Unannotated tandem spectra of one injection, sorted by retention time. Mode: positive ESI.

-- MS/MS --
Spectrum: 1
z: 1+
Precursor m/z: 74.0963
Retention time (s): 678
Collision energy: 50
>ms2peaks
mass=46.0651;height=11
mass=74.0963;height=100

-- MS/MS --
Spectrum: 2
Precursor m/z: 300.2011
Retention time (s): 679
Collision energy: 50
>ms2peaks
mass=63.6295;height=100
mass=165.8336;height=66
mass=285.0713;height=69

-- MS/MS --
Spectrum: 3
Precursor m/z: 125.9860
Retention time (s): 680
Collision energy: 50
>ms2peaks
mass=48.9525;height=49
mass=108.0445;height=100

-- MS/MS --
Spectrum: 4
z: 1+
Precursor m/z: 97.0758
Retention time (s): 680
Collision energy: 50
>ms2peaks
mass=44.0453;height=8
mass=46.8617;height=9
mass=58.4154;height=8
mass=97.0759;height=100

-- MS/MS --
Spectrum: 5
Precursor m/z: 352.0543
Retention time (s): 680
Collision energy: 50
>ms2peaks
mass=68.5786;height=82
mass=74.9641;height=100
mass=97.6807;height=69
mass=317.5860;height=78
mass=350.2213;height=69

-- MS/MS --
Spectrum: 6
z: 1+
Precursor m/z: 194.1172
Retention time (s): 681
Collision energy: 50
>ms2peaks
mass=58.0653;height=26
mass=91.9342;height=7
mass=107.0491;height=25
mass=135.0438;height=100
mass=194.1175;height=61

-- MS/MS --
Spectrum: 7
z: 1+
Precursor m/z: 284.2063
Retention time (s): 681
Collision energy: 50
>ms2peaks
mass=70.9217;height=100
mass=83.1188;height=99
mass=131.0576;height=95
mass=232.0418;height=98

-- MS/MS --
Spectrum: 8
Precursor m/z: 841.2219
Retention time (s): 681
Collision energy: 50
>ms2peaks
mass=110.0715;height=100
mass=115.0282;height=39
mass=172.9130;height=36
mass=602.6316;height=43

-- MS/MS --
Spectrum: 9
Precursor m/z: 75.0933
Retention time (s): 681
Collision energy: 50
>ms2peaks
mass=46.0650;height=100
mass=47.0684;height=68

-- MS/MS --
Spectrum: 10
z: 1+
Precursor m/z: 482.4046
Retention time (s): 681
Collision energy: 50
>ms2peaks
mass=56.1981;height=99
mass=95.8725;height=100

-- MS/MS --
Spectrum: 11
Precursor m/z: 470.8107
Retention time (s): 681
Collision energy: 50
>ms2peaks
mass=55.7998;height=84
mass=79.2132;height=85
mass=83.5132;height=80
mass=110.5248;height=94
mass=112.6169;height=100
mass=201.7039;height=91

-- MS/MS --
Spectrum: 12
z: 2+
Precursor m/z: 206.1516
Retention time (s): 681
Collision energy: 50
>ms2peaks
mass=58.0651;height=44
mass=60.0807;height=18
mass=70.0652;height=20
mass=84.0805;height=55
mass=138.0912;height=9
mass=144.2964;height=9
mass=176.0775;height=9
mass=206.1520;height=100
mass=241.1535;height=15
mass=246.4442;height=10

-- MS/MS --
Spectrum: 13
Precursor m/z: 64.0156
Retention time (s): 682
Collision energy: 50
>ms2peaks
mass=56.9004;height=100

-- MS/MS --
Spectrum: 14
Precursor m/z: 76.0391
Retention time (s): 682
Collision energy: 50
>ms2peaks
mass=57.7869;height=64
mass=76.0395;height=100

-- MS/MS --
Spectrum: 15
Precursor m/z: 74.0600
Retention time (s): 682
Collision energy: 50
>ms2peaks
mass=46.0651;height=100
mass=74.0601;height=5

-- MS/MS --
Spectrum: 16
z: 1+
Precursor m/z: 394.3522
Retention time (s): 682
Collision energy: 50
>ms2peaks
mass=90.9121;height=100
mass=99.1309;height=76
mass=163.8179;height=81

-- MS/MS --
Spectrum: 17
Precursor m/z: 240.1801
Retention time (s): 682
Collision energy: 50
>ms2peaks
mass=88.5003;height=100
mass=171.7883;height=89
mass=171.9776;height=93

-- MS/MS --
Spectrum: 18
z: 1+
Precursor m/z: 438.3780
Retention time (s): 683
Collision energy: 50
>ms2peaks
mass=54.0537;height=100
mass=63.9862;height=95
mass=65.0431;height=98
mass=91.0797;height=99
mass=351.7692;height=93
mass=372.3403;height=89

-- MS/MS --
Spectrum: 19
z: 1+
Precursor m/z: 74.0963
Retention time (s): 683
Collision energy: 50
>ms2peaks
mass=46.0650;height=11
mass=74.0963;height=100

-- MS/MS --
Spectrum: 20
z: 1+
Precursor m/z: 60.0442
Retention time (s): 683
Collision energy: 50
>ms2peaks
mass=42.0337;height=3
mass=43.0178;height=38
mass=60.0443;height=100

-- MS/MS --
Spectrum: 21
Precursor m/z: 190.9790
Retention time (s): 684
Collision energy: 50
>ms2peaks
mass=44.6207;height=86
mass=47.1164;height=96
mass=74.9666;height=93
mass=79.8625;height=83
mass=91.4746;height=82
mass=131.2234;height=100
mass=182.3976;height=93
mass=186.9562;height=88

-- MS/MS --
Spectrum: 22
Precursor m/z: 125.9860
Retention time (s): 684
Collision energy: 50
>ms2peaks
mass=49.0762;height=34
mass=76.8969;height=30
mass=84.9597;height=41
mass=108.0447;height=100
mass=120.9445;height=34
mass=124.1521;height=33

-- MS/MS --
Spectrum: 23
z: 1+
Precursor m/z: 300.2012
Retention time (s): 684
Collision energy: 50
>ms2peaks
mass=60.7353;height=100
mass=82.9226;height=99

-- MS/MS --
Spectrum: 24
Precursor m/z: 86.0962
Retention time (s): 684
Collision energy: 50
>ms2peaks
mass=58.0651;height=36
mass=86.0965;height=100

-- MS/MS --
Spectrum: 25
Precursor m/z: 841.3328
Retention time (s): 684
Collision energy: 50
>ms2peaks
mass=110.0717;height=100
mass=218.0464;height=39
mass=225.7317;height=48
mass=362.4342;height=46

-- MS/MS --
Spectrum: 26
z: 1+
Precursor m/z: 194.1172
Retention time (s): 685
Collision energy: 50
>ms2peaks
mass=58.0652;height=33
mass=107.0491;height=24
mass=135.0439;height=100
mass=194.1174;height=60

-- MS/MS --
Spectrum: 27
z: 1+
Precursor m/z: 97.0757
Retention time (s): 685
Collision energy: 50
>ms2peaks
mass=68.3016;height=9
mass=97.0759;height=100

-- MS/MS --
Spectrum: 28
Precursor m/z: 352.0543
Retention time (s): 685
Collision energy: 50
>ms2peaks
mass=50.6116;height=78
mass=54.6467;height=87
mass=55.7588;height=79
mass=96.8063;height=86
mass=107.2430;height=77
mass=113.2506;height=100
mass=343.1335;height=83

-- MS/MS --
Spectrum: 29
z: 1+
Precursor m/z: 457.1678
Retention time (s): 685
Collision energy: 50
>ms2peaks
mass=98.0080;height=69
mass=127.0322;height=100
mass=232.1403;height=76
mass=232.8505;height=73

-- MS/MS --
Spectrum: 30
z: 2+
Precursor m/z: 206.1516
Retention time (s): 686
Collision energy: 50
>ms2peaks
mass=58.0650;height=31
mass=60.0806;height=11
mass=70.0650;height=18
mass=84.0806;height=37
mass=128.1070;height=4
mass=138.0906;height=3
mass=183.1482;height=3
mass=184.1568;height=5
mass=206.1519;height=100
mass=241.1537;height=11

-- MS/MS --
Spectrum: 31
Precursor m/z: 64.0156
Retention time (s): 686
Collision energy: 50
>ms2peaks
mass=48.4170;height=100

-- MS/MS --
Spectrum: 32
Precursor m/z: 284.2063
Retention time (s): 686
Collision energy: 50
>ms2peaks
mass=53.9495;height=81
mass=56.1583;height=77
mass=70.7974;height=100
mass=215.4452;height=79

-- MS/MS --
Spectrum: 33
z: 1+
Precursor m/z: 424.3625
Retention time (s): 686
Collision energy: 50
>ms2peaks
mass=54.9543;height=94
mass=61.0275;height=100
mass=64.7567;height=83
mass=70.4799;height=91
mass=88.0436;height=81
mass=89.4028;height=83
mass=373.5507;height=99

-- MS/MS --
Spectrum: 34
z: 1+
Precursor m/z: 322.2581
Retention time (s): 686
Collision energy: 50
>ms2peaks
mass=56.3513;height=80
mass=58.4776;height=72
mass=60.0888;height=75
mass=88.4094;height=80
mass=96.5056;height=78
mass=107.2191;height=100
mass=149.4550;height=83
mass=322.2564;height=97

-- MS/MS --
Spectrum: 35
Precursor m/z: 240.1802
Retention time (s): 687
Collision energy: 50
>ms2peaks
mass=51.0179;height=89
mass=83.1180;height=95
mass=85.8792;height=98
mass=87.0052;height=90
mass=94.9240;height=99
mass=95.9779;height=89
mass=140.8154;height=100
mass=163.8526;height=92
mass=171.0609;height=90
mass=175.1531;height=94

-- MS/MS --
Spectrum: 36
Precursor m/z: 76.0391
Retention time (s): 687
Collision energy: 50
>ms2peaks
mass=40.6441;height=75
mass=42.3166;height=75
mass=50.7043;height=69
mass=52.1211;height=100
mass=73.9373;height=75

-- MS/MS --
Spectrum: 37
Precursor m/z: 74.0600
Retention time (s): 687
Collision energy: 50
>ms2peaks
mass=46.0650;height=100

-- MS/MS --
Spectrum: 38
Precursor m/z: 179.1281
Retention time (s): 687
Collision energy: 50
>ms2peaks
mass=42.5452;height=85
mass=63.0702;height=85
mass=76.0218;height=92
mass=106.7042;height=100
mass=108.4132;height=90
mass=122.5245;height=83

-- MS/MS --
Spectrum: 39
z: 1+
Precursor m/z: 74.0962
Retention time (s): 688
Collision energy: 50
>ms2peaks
mass=46.0650;height=11
mass=74.0964;height=100

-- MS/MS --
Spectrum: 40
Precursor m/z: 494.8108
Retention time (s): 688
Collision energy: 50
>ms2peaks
mass=60.2879;height=89
mass=63.5966;height=95
mass=64.2803;height=82
mass=105.0148;height=83
mass=119.3231;height=77
mass=131.3427;height=81
mass=318.7895;height=100

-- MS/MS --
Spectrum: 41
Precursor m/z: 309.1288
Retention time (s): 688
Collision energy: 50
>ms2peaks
mass=59.0491;height=72
mass=67.0052;height=32
mass=76.0216;height=100
mass=84.0445;height=47
mass=126.0544;height=39

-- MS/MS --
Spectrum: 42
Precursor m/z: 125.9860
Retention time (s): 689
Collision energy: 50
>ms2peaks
mass=81.0333;height=40
mass=84.9593;height=68
mass=108.0448;height=100

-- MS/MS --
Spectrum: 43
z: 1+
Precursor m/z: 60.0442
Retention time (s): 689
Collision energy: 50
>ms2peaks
mass=42.0338;height=2
mass=43.0178;height=36
mass=60.0443;height=100

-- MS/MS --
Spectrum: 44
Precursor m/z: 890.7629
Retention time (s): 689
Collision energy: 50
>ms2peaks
mass=110.0054;height=39
mass=110.0713;height=100
mass=120.0798;height=45
mass=197.8007;height=45
mass=678.0815;height=53

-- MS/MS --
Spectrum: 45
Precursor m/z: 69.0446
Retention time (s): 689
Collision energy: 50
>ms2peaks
mass=44.9824;height=14
mass=65.1500;height=14
mass=69.0446;height=100

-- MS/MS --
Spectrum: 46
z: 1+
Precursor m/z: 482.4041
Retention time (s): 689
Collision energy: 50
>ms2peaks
mass=89.0599;height=100
mass=247.1406;height=84
mass=268.9121;height=87
mass=319.1671;height=77

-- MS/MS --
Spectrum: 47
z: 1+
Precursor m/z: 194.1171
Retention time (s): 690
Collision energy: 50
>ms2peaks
mass=58.0652;height=25
mass=107.0494;height=23
mass=135.0439;height=100
mass=188.9268;height=7
mass=194.1170;height=46

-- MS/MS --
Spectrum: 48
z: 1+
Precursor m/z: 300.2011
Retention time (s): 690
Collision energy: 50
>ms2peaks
mass=75.8998;height=71
mass=92.6384;height=78
mass=96.6448;height=100
mass=114.3948;height=80
mass=121.2918;height=77
mass=216.7424;height=80

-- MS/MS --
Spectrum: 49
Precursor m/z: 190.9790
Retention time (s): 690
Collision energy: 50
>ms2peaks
mass=67.5043;height=71
mass=105.9631;height=100
mass=144.5454;height=71

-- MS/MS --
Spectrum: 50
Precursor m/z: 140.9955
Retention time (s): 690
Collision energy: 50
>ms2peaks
mass=45.3285;height=81
mass=52.3463;height=82
mass=56.2494;height=78
mass=66.4771;height=88
mass=95.3612;height=96
mass=96.0237;height=87
mass=114.0193;height=93
mass=116.9731;height=100

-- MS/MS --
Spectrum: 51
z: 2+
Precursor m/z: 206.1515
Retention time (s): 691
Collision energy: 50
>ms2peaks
mass=58.0650;height=26
mass=60.0807;height=8
mass=70.0651;height=16
mass=84.0807;height=31
mass=128.1073;height=3
mass=138.0913;height=4
mass=183.1487;height=2
mass=184.1566;height=4
mass=206.1519;height=100
mass=241.1540;height=9

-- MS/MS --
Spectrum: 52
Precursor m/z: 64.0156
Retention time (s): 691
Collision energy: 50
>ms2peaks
mass=41.2598;height=91
mass=41.4393;height=86
mass=42.9660;height=92
mass=45.4597;height=94
mass=47.1229;height=90
mass=48.8700;height=86
mass=50.9925;height=86
mass=55.1486;height=89
mass=58.1159;height=100
mass=58.7670;height=100

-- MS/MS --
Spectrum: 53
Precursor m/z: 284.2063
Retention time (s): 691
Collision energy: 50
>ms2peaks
mass=52.4148;height=78
mass=53.8415;height=87
mass=55.0577;height=81
mass=57.2426;height=73
mass=61.2652;height=86
mass=69.7650;height=84
mass=94.4200;height=84
mass=94.6550;height=81
mass=116.9187;height=100

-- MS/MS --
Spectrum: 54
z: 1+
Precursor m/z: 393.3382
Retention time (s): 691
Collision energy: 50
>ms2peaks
mass=67.3778;height=18
mass=68.0766;height=19
mass=164.6007;height=17
mass=177.2925;height=18
mass=256.8478;height=19
mass=322.2522;height=100

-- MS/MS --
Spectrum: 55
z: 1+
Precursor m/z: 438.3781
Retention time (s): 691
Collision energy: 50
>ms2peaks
mass=70.3925;height=79
mass=80.6130;height=82
mass=89.0595;height=98
mass=172.6172;height=100
mass=195.5411;height=95
mass=274.6403;height=90
mass=318.3281;height=91

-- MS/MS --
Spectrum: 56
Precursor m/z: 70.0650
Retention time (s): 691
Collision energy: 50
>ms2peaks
mass=59.1661;height=21
mass=70.0649;height=100

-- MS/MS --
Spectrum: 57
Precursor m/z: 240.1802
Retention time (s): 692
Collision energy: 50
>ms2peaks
mass=50.8538;height=97
mass=50.9484;height=97
mass=75.6006;height=91
mass=106.2708;height=100

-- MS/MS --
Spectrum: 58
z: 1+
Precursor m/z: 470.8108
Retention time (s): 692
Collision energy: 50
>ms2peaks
mass=94.0205;height=74
mass=225.0190;height=78
mass=267.1172;height=80
mass=363.1991;height=100

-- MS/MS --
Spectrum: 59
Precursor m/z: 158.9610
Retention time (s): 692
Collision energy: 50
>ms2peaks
mass=72.0809;height=100
mass=117.2709;height=49
mass=131.1177;height=55
mass=131.7635;height=52

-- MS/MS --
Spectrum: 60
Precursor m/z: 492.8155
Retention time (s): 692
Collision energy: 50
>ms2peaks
mass=69.9931;height=88
mass=118.1357;height=89
mass=140.9432;height=85
mass=148.1151;height=87
mass=206.7933;height=100

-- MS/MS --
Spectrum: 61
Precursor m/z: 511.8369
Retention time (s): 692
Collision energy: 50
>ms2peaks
mass=82.9765;height=90
mass=177.5168;height=88
mass=259.3717;height=91
mass=272.7430;height=100
mass=413.0017;height=88

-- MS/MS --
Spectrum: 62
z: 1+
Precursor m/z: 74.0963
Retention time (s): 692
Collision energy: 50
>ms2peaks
mass=46.0651;height=10
mass=74.0964;height=100

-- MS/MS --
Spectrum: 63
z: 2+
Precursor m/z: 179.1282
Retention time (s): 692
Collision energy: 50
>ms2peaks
mass=64.0504;height=18
mass=67.0543;height=28
mass=70.0651;height=23
mass=84.0807;height=100
mass=93.9929;height=18
mass=147.6123;height=20
mass=152.0710;height=36
mass=179.1291;height=29
mass=228.1709;height=31
mass=229.1543;height=21

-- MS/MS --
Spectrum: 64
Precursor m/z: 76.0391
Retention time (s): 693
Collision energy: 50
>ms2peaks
mass=42.1711;height=64
mass=73.9524;height=54
mass=76.0393;height=100

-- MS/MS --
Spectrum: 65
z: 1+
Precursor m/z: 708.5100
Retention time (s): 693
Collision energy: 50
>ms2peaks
mass=93.0329;height=49
mass=111.8821;height=44
mass=327.0794;height=94
mass=439.2033;height=95
mass=471.9991;height=45
mass=475.7111;height=47
mass=495.2681;height=100
mass=551.3290;height=100
mass=607.3881;height=86

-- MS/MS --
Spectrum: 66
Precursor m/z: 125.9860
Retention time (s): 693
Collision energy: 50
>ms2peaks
mass=53.2207;height=42
mass=60.1000;height=42
mass=81.4048;height=45
mass=108.0443;height=100

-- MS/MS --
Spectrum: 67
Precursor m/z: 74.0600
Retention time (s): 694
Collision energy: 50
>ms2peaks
mass=46.0651;height=100

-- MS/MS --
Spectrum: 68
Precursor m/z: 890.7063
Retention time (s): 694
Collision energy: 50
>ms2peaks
mass=775.4457;height=100

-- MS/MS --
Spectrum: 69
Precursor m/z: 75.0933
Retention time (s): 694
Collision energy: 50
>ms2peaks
mass=46.0651;height=100
mass=47.0685;height=94
mass=56.6638;height=31

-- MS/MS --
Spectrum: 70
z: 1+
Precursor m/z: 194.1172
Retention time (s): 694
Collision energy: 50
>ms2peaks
mass=58.0652;height=32
mass=107.0498;height=25
mass=135.0440;height=100
mass=186.2055;height=8
mass=194.1176;height=47

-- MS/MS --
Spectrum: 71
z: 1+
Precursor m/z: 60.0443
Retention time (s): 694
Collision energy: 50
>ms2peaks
mass=42.0337;height=3
mass=43.0178;height=34
mass=60.0443;height=100

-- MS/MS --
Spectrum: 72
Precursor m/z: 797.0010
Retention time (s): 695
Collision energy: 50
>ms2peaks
mass=84.0809;height=44
mass=86.0967;height=34
mass=110.0716;height=100
mass=120.0808;height=56
mass=129.1023;height=39

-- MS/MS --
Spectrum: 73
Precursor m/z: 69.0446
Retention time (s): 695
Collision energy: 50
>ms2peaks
mass=44.9210;height=13
mass=64.8222;height=15
mass=65.4089;height=13
mass=66.4142;height=14
mass=69.0447;height=100

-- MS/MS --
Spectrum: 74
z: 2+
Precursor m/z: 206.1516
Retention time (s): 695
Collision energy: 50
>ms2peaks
mass=58.0650;height=29
mass=60.0807;height=8
mass=70.0650;height=16
mass=84.0807;height=30
mass=98.0961;height=3
mass=128.1073;height=4
mass=138.0911;height=3
mass=184.1568;height=5
mass=206.1518;height=100
mass=241.1546;height=9

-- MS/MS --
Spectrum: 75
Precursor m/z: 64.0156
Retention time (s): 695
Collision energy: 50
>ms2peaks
mass=50.7080;height=100

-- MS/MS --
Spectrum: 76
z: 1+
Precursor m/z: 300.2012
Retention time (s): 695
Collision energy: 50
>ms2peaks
mass=89.0597;height=100
mass=104.9209;height=72
mass=152.0929;height=74
mass=168.9326;height=59

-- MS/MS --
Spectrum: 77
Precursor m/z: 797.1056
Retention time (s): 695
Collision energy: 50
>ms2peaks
mass=540.3661;height=100

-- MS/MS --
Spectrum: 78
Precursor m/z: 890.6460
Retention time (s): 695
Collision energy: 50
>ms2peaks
mass=890.5374;height=100
mass=1298.3635;height=89

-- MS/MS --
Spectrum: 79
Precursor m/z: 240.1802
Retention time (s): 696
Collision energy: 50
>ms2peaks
mass=70.4627;height=76
mass=74.5732;height=82
mass=97.7432;height=83
mass=112.4288;height=100
mass=128.1328;height=89
mass=219.7972;height=97
mass=230.3882;height=91

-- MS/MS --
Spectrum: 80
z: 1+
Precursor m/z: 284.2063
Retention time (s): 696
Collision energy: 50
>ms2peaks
mass=56.5569;height=80
mass=61.6533;height=96
mass=93.0702;height=100
mass=104.2057;height=93
mass=124.9514;height=88
mass=153.4173;height=99

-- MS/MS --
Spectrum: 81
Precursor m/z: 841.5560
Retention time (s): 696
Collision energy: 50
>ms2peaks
mass=421.4485;height=79
mass=469.0731;height=91
mass=483.3539;height=80
mass=483.9232;height=83
mass=511.5400;height=83
mass=529.3850;height=88
mass=566.6685;height=84
mass=580.6719;height=89
mass=582.3022;height=83
mass=777.5385;height=100

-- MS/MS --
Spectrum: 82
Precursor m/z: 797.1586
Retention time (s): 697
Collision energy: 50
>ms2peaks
mass=901.0801;height=92
mass=986.5896;height=100

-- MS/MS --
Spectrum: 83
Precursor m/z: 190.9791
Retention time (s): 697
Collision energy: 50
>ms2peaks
mass=44.0661;height=97
mass=50.0165;height=100
mass=74.9955;height=89

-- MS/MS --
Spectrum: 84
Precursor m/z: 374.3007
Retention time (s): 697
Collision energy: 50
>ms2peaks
mass=68.9884;height=97
mass=163.8871;height=86
mass=200.0561;height=100
mass=292.9545;height=88

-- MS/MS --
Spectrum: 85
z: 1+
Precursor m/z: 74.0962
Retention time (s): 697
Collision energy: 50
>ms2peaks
mass=46.0650;height=11
mass=74.0963;height=100

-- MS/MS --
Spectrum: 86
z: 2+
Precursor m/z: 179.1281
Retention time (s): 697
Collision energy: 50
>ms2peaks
mass=60.0809;height=19
mass=67.0543;height=32
mass=70.0650;height=50
mass=84.0806;height=100
mass=85.0647;height=17
mass=147.6129;height=18
mass=152.0711;height=32
mass=179.1292;height=42
mass=228.1700;height=40
mass=229.1548;height=28

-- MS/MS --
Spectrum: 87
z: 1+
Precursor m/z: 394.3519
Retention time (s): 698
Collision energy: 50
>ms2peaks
mass=56.0073;height=98
mass=62.0826;height=87
mass=108.8825;height=100
mass=163.9313;height=95

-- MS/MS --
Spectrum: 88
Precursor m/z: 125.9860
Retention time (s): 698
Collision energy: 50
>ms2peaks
mass=47.3798;height=33
mass=71.7444;height=34
mass=84.9596;height=42
mass=108.0447;height=100

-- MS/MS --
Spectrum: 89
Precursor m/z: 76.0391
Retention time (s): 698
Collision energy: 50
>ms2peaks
mass=52.7642;height=59
mass=58.0650;height=72
mass=63.4314;height=100
mass=67.1588;height=59

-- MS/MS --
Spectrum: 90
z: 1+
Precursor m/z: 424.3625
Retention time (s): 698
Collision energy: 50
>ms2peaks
mass=51.9093;height=89
mass=61.9055;height=100
mass=108.8605;height=81
mass=308.2913;height=80

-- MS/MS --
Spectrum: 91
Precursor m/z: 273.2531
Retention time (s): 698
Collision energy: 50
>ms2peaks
mass=82.0317;height=62
mass=167.0744;height=77
mass=168.0796;height=61
mass=180.0821;height=100

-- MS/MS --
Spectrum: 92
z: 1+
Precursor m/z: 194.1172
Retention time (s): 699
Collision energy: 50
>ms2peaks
mass=58.0651;height=33
mass=107.0493;height=20
mass=135.0439;height=100
mass=194.1170;height=61

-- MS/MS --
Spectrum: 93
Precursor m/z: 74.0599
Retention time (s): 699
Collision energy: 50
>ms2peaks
mass=46.0650;height=100

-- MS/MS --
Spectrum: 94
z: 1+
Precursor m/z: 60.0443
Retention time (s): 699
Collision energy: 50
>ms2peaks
mass=42.0337;height=3
mass=43.0178;height=38
mass=60.0443;height=100

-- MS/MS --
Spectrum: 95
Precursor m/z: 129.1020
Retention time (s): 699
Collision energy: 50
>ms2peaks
mass=112.0994;height=38
mass=129.1023;height=100

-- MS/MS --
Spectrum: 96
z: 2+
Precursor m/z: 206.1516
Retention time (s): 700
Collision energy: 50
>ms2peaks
mass=58.0651;height=28
mass=60.0807;height=7
mass=70.0650;height=16
mass=84.0807;height=31
mass=128.1068;height=3
mass=138.0917;height=4
mass=183.1488;height=3
mass=184.1569;height=6
mass=206.1519;height=100
mass=241.1546;height=9

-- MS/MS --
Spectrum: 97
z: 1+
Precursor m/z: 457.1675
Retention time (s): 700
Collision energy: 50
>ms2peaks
mass=58.0653;height=82
mass=127.0329;height=100
mass=251.7758;height=53
mass=289.8218;height=58
mass=310.1198;height=73
mass=326.1152;height=62

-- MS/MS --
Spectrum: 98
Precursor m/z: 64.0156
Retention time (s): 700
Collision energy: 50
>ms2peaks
mass=41.6768;height=95
mass=58.6352;height=100

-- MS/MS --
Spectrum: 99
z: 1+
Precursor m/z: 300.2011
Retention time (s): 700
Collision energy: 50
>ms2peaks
mass=68.3051;height=88
mass=93.4736;height=86
mass=122.0373;height=99
mass=195.9081;height=87
mass=200.1006;height=100
mass=212.6127;height=84
mass=228.4112;height=100

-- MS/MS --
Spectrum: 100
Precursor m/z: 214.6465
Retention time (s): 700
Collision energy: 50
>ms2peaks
mass=49.9163;height=89
mass=63.8444;height=98
mass=64.4786;height=87
mass=79.5002;height=84
mass=84.0810;height=88
mass=122.0267;height=94
mass=138.1974;height=100
mass=180.5385;height=88

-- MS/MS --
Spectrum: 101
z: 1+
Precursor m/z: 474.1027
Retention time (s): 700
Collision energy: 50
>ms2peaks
mass=51.3456;height=67
mass=55.5108;height=66
mass=98.2907;height=78
mass=184.0734;height=100
mass=253.6458;height=67

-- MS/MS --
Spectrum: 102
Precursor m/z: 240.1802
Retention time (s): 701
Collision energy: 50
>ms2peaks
mass=57.2079;height=67
mass=58.0650;height=100
mass=120.5420;height=57
mass=176.5949;height=59

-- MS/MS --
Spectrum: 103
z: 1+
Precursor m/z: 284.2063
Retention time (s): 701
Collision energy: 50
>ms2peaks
mass=71.7021;height=78
mass=72.9385;height=77
mass=77.1163;height=85
mass=122.8400;height=100

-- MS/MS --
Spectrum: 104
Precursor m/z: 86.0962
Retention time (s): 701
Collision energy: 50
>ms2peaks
mass=44.0496;height=29
mass=86.0966;height=100

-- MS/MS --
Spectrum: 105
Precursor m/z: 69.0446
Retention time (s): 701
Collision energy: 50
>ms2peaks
mass=50.5966;height=12
mass=55.2758;height=13
mass=69.0446;height=100

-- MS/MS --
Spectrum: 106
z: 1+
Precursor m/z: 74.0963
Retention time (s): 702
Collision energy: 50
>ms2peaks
mass=46.0651;height=11
mass=74.0964;height=100

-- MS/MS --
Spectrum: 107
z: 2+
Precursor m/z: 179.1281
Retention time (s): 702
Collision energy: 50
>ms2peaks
mass=67.0541;height=26
mass=70.0650;height=45
mass=84.0807;height=100
mass=92.0782;height=19
mass=147.6125;height=17
mass=152.0705;height=31
mass=179.1287;height=24
mass=183.1488;height=18
mass=228.1704;height=32
mass=229.1544;height=23

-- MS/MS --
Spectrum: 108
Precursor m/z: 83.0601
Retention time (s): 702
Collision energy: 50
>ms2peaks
mass=42.0338;height=100
mass=83.0604;height=29

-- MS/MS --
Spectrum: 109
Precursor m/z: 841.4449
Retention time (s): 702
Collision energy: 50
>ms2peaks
mass=110.0711;height=100
mass=120.0810;height=27
mass=129.1024;height=23
mass=294.7071;height=8

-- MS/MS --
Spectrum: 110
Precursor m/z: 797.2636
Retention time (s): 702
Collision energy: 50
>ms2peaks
mass=1136.1572;height=78
mass=1489.0557;height=74
mass=2144.6443;height=81
mass=2882.1589;height=100

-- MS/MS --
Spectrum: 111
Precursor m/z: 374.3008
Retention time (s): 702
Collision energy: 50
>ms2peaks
mass=61.0131;height=100
mass=66.3782;height=77
mass=78.7219;height=95
mass=94.4971;height=96
mass=119.0576;height=94
mass=227.0987;height=92

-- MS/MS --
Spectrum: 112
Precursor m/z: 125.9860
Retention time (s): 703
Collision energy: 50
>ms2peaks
mass=53.6219;height=41
mass=84.9597;height=81
mass=108.0446;height=100
mass=117.3048;height=43

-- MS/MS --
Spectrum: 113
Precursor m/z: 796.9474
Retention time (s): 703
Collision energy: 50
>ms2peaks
mass=84.0804;height=96
mass=86.0964;height=64
mass=110.0711;height=100
mass=120.0810;height=41
mass=181.8649;height=37
mass=192.2435;height=38
mass=361.7350;height=51

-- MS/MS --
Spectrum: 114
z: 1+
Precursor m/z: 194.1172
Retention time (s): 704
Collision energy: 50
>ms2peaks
mass=58.0651;height=39
mass=107.0493;height=26
mass=123.9094;height=9
mass=135.0439;height=100
mass=194.1170;height=66

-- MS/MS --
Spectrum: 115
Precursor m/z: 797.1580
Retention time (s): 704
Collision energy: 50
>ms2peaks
mass=84.0804;height=60
mass=86.0963;height=29
mass=110.0715;height=100
mass=129.1026;height=27

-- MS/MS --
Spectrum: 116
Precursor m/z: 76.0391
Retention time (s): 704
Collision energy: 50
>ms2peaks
mass=64.6897;height=81
mass=76.0393;height=100

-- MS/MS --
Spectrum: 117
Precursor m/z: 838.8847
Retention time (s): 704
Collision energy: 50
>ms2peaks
mass=169.0927;height=78
mass=208.8956;height=71
mass=496.1640;height=79
mass=537.9631;height=100
mass=806.2687;height=88

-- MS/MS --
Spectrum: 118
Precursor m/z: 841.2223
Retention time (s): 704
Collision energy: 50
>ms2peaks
mass=98.3699;height=11
mass=110.0712;height=100
mass=120.0808;height=26
mass=129.1021;height=32
mass=256.6351;height=11
mass=308.6606;height=12
mass=326.5245;height=13

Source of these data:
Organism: Homo sapiens (uninfected)
Mass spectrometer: Thermo Orbitrap Exploris 240
Treatment: vehicle (DMSO)
Material: red blood cells
Health: uninfected
Time: 8 h
Sample: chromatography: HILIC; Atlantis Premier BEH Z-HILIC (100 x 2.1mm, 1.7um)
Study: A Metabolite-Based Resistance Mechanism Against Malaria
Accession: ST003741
